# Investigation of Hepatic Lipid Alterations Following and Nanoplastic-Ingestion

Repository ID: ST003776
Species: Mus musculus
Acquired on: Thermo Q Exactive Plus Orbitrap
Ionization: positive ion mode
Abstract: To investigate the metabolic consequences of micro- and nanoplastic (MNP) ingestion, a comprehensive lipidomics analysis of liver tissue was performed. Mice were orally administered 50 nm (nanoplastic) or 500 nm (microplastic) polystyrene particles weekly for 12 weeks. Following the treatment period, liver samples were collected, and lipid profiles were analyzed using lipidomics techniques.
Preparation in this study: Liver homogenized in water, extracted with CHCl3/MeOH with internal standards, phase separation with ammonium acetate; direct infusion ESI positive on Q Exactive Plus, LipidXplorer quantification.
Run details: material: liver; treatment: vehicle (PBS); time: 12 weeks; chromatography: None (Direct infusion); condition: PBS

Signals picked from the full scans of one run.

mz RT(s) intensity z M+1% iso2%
409.1832 661 9.8e6 1 15 8
405.1517 661 1.9e6 - - -
389.1776 661 1.8e6 - - -
393.2088 661 1.6e6 - - -
399.2461 661 8.9e5 2 36 -
397.3057 661 6.8e5 - - -
402.2332 661 5.9e5 - - -
385.2256 661 5.4e5 - - -
419.7741 661 5.2e5 - - -
389.5879 661 5.0e5 - - -
387.3293 661 4.8e5 - - -
402.2692 661 4.0e5 - - -
414.2693 661 4.0e5 - - -
387.2412 661 4.0e5 - - -
391.2322 661 3.6e5 - - -
396.2406 661 3.3e5 - - -
384.5817 661 3.2e5 - - -
382.2066 661 3.2e5 - - -
400.2540 661 3.1e5 - - -
400.2176 661 3.1e5 - - -
396.3315 661 2.7e5 - - -
388.1959 661 2.5e5 - - -
416.2844 661 2.3e5 - - -
414.2272 661 1.8e5 - - -
422.5915 662 2.2e5 - - -
430.2538 662 7.8e4 - - -
392.2872 662 7.4e4 - - -
386.2533 662 7.0e4 - - -
401.2616 663 2.9e5 - - -
429.3722 663 3.1e5 - - -
415.4872 663 1.6e5 - - -
402.3572 663 1.4e5 - - -
422.9261 664 2.1e5 - - -
419.2226 664 7.7e4 - - -
423.2742 664 1.2e5 - - -
405.2283 664 9.2e4 - - -
396.2407 666 2.8e5 - - -
383.2465 666 2.5e5 - - -
412.2733 666 1.9e5 - - -
396.2589 666 8.6e4 - - -
415.4876 667 1.6e5 - - -
430.2769 667 8.4e4 - - -
385.7746 668 2.7e5 - - -
406.7849 668 2.5e5 - - -
